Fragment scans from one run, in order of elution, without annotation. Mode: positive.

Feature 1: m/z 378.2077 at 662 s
130.9805 117
165.0381 81
166.9770 82
187.0464 70
193.1336 67
201.0302 99
209.0296 84
234.0556 58
261.0660 62
275.0760 66
282.8871 108
333.1484 92
333.1745 127
335.1651 572
336.1688 82
337.1677 67
337.1963 80
351.1513 59
353.1724 115
354.1916 145
355.1922 999
356.1903 66

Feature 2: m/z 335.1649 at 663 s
90.9487 176
134.9887 176
151.9774 215
151.9919 260
159.9810 279
161.9991 176
165.9708 313
178.9805 348
197.0295 176
199.8843 176
202.0247 333
215.9001 196
227.0532 416
237.8793 401
238.0640 176
253.8816 313
255.0549 240
257.8546 191
274.8832 176
291.1316 250
333.1578 509
335.1647 999

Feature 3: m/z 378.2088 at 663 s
122.1052 69
144.9978 77
149.0091 71
178.9810 86
227.0582 95
243.0264 79
254.9535 69
255.0611 72
277.0762 135
311.1920 82
313.1408 63
319.9615 66
333.1554 151
334.1528 95
335.1659 377
336.1690 104
336.1943 71
337.1816 120
347.1325 66
353.1277 63
353.1838 165
355.1919 999

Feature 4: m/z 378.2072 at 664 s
113.9654 82
134.9900 115
142.0042 96
151.0223 130
152.9953 91
154.9786 75
174.9853 82
176.9817 86
227.0521 75
229.0288 126
243.0670 90
247.0689 80
311.1903 80
333.1546 187
334.1582 128
335.1671 733
336.1654 183
337.1752 133
353.1855 371
354.1932 86
355.1918 999
356.1942 162

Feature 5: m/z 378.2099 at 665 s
113.9750 168
147.0126 75
151.9918 81
169.0303 131
196.0165 79
201.9966 83
212.0259 79
227.2033 93
242.0401 81
255.0743 104
278.8414 81
281.1006 83
315.1731 81
333.1500 112
334.1583 135
335.1295 102
335.1647 720
351.1585 89
353.1751 147
353.1956 154
355.1943 999
356.1935 91

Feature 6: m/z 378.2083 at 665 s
140.9988 85
155.0275 83
161.9618 87
171.0060 95
176.0314 83
192.9922 87
196.9898 82
199.0119 129
256.0714 95
323.8394 121
333.1618 140
334.1434 83
335.1657 451
337.1801 171
339.8159 102
353.1730 110
353.2074 125
354.1968 95
355.1947 999
356.1990 99
359.4223 85
376.1869 91

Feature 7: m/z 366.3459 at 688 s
82.9466 41
124.0507 69
139.0730 52
161.0719 34
183.0850 60
186.1192 49
197.0970 39
218.0667 47
238.1054 40
296.3301 462
297.3304 165
299.2143 31
308.1639 41
347.1420 34
349.2884 37
351.1658 47
364.3275 115
366.3491 999

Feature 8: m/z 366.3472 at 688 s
115.0874 37
139.0709 40
155.1103 45
159.1232 40
164.0936 44
173.0621 39
173.1291 41
243.1398 59
269.1412 44
283.3241 36
296.2992 37
296.3307 828
305.1072 40
319.0943 47
324.1995 50
324.3190 39
338.1869 63
351.2773 34
358.2740 46
364.2529 34
364.3290 104
366.3463 999

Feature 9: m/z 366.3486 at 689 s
85.0635 38
130.0609 47
143.0739 41
165.9775 64
171.1343 71
180.0969 81
185.0816 60
209.1709 57
214.9868 62
258.1972 47
263.1060 59
268.1408 64
276.1782 47
278.0450 55
278.1706 36
296.2931 71
296.3304 674
297.3375 237
329.1611 67
355.1477 50
364.3333 313
366.3484 999

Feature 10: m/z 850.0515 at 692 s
119.0878 48
175.9903 94
185.9495 41
188.1160 41
233.9880 37
236.9638 39
245.9354 83
246.9174 126
247.9311 58
297.9451 39
328.9800 36
494.3341 41
543.9449 40
563.9613 41
583.8438 36
635.9667 37
675.9839 176
695.9891 87
799.8113 36
807.9985 999
809.0031 141
850.0445 175

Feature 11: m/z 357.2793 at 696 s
79.0553 156
105.0727 261
107.0916 173
109.0995 297
110.0624 160
119.0820 156
123.1182 169
133.0635 193
133.1084 152
136.1167 160
148.1111 165
177.1625 213
181.0863 165
207.1374 237
209.1638 189
215.1743 425
235.1666 173
261.1819 201
308.2215 225
355.2463 498
355.7535 177
357.2826 999

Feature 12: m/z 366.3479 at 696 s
124.0517 30
138.0646 17
139.0739 84
140.0679 20
167.1479 20
185.1212 19
277.1628 17
282.3194 29
296.3327 293
297.1836 27
297.3316 124
364.3315 832
366.3482 999

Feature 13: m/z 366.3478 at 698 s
109.1025 21
113.0615 21
126.0632 82
139.0768 21
175.1574 22
196.1025 20
296.3309 213
297.3285 57
338.3493 23
364.2862 35
364.3319 987
366.3482 999

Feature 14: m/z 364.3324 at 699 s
95.0835 17
107.0852 15
124.0512 28
126.0652 60
130.0632 15
139.0777 85
140.0796 12
199.1712 24
224.1681 20
232.0590 17
236.1807 20
245.1119 20
294.3183 32
296.3330 228
297.3312 13
320.9213 12
324.3286 16
336.3425 29
339.1679 13
345.9816 15
355.7286 30
364.3329 999

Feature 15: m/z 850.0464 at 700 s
167.9419 39
213.1540 38
228.9168 38
234.9572 30
236.9599 33
244.9293 55
245.9386 106
246.9200 62
247.9400 47
299.9248 43
317.9315 30
319.9386 45
359.9480 38
543.9542 36
563.9788 38
655.9833 38
675.9851 110
695.9894 40
757.9261 32
807.9993 999
809.0024 161
850.0504 132

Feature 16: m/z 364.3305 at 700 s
99.1134 18
110.0582 16
124.0535 20
125.0500 16
126.0681 74
126.1346 15
130.0687 35
139.0723 72
182.1877 30
215.9983 17
239.2002 18
246.2365 19
264.2471 16
277.2295 28
294.3064 24
296.2737 25
296.3288 139
297.3393 26
320.1854 20
336.3396 38
362.1710 27
364.3323 999

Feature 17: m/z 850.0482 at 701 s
144.0858 26
167.9404 25
182.9678 36
184.0723 27
185.0954 25
185.9505 31
211.1521 26
243.9405 52
245.9377 74
246.9206 31
248.9136 35
319.9273 34
365.1635 29
452.9373 46
481.0225 27
543.9598 38
655.9604 38
675.9788 119
695.9877 41
808.0021 999
809.0024 184
850.0515 106

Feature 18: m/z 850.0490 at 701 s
210.9592 36
226.9214 45
236.9591 34
245.9358 182
246.9178 67
248.9165 90
256.9686 36
319.9303 39
359.9470 38
431.9449 41
471.9638 38
563.9634 66
655.9677 51
675.9824 154
676.9580 29
681.5334 32
693.9928 32
695.9783 47
808.0023 999
808.9994 135
809.9968 31
850.0522 63

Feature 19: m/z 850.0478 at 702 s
87.0423 45
185.9534 70
228.9124 52
245.9366 186
246.9240 54
248.9191 42
254.9698 40
299.9254 94
411.9319 52
431.9486 69
482.9939 50
543.9716 67
563.9688 95
564.9710 44
655.9814 61
675.9810 161
681.5408 49
693.9848 63
808.0029 999
809.0028 145
809.9952 41
850.0450 70

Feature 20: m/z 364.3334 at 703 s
87.0428 15
95.0869 11
117.0936 12
124.0493 15
126.0647 45
138.0698 19
139.0748 80
140.0792 43
165.0859 12
241.0559 15
282.3242 12
293.2477 14
294.3186 46
296.3307 110
305.2417 11
308.3054 15
333.1915 12
336.3366 16
342.2164 15
349.2032 13
362.3203 11
364.3328 999

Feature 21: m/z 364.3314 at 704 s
98.0595 32
112.0883 16
126.0673 57
139.0729 79
182.0255 33
194.1313 15
208.1436 19
230.9159 20
282.2974 20
282.3223 18
294.3259 40
295.3138 23
296.3347 133
297.3370 23
300.1345 16
321.2412 21
327.2642 13
332.3091 16
336.3472 16
347.2997 14
355.1814 21
364.3313 999

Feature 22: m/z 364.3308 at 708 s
124.0547 9
124.0890 10
126.0690 10
138.0671 14
139.0825 26
146.9455 9
149.1066 9
152.0838 9
153.0896 12
199.1711 22
213.1912 11
241.1563 12
257.0639 13
294.3181 34
296.3350 97
297.3411 16
315.1482 20
321.1856 12
326.2606 11
336.2151 18
345.1561 9
364.3320 999

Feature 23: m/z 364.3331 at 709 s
90.0614 12
94.0441 19
124.0480 38
126.0638 44
133.0889 24
136.0936 17
139.0742 57
153.0860 14
175.1401 19
223.1372 18
285.1989 6
294.3192 31
296.3304 45
297.3427 29
335.1615 14
337.3374 15
346.3165 15
347.1774 6
348.1753 21
362.3058 17
362.3497 23
364.3322 999

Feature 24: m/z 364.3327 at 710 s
109.1008 12
124.0502 33
126.0632 27
130.0632 15
139.0730 39
140.0812 38
150.9090 11
162.0903 20
163.1502 22
171.0775 22
193.1647 17
194.1629 12
209.1404 15
294.3132 14
296.3217 26
297.3393 13
305.2760 10
336.3184 16
348.2967 11
364.3325 999

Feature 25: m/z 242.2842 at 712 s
85.0997 281
242.2825 999

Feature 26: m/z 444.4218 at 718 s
111.1151 20
117.0566 21
118.0665 57
130.0684 19
132.0803 19
144.0820 19
146.0983 46
147.1037 29
162.0924 72
165.0883 35
167.1460 19
174.0923 33
176.1105 36
190.1179 43
204.1355 21
221.2247 20
258.2167 20
374.7196 20
400.3913 103
421.2495 19
442.4270 25
444.4201 999

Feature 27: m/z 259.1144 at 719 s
85.0678 82
85.1031 82
240.2720 55
257.0904 55
257.2621 177
259.1146 999

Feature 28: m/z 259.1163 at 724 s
103.0782 164
225.8839 132
256.9467 87
257.0747 141
257.3097 132
259.1190 999

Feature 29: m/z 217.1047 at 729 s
121.0257 107
130.0631 107
210.9177 97
217.1048 999

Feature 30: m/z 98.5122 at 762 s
87.0036 377
87.0415 54
95.0110 304
96.0092 999
97.0092 145

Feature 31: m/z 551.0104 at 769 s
95.0124 534
115.9643 805
117.9594 243
133.9724 377
135.9722 138
151.9783 142
229.9231 204
245.9333 153
246.9233 239
247.9335 519
424.9876 176
471.9842 433
480.9915 341
481.5039 122
497.4780 122
527.9947 781
528.4980 302
528.9836 184
536.9990 999
537.5054 156
537.9852 176
539.5098 184

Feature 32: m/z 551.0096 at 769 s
95.0107 452
115.9631 557
117.9597 408
133.9720 412
151.9849 122
175.9861 110
229.9223 174
243.9417 168
246.9224 283
247.9327 283
360.8667 133
433.9405 137
471.9851 112
480.9846 306
481.9958 107
526.4951 147
527.0010 114
527.9890 555
528.4965 200
536.9942 999
537.5038 190
537.9922 117

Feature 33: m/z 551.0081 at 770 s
95.0103 263
115.9627 594
133.9718 779
135.9724 254
229.9174 184
246.9216 233
247.9300 544
342.8510 193
424.9920 231
471.9868 279
472.9742 371
480.9875 440
481.9821 292
526.9991 204
527.9888 464
528.4926 435
528.9513 206
528.9874 263
529.4888 186
536.9958 999
537.5006 263
537.9936 458

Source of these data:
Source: Homo sapiens
Instrument: maXis
Study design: Fecal swab extracts from citizen-science participants were profiled by untargeted LC-MS/MS. The design compares people who reported no antibiotic use in the past year with those who used antibiotics recently.
Method: RP C18 LC-MS/MS positive, maXis qTOF
Extract: 90% ethanol
Material: feces (swab extract)
Study: AMG 500 antibiotics 09222016
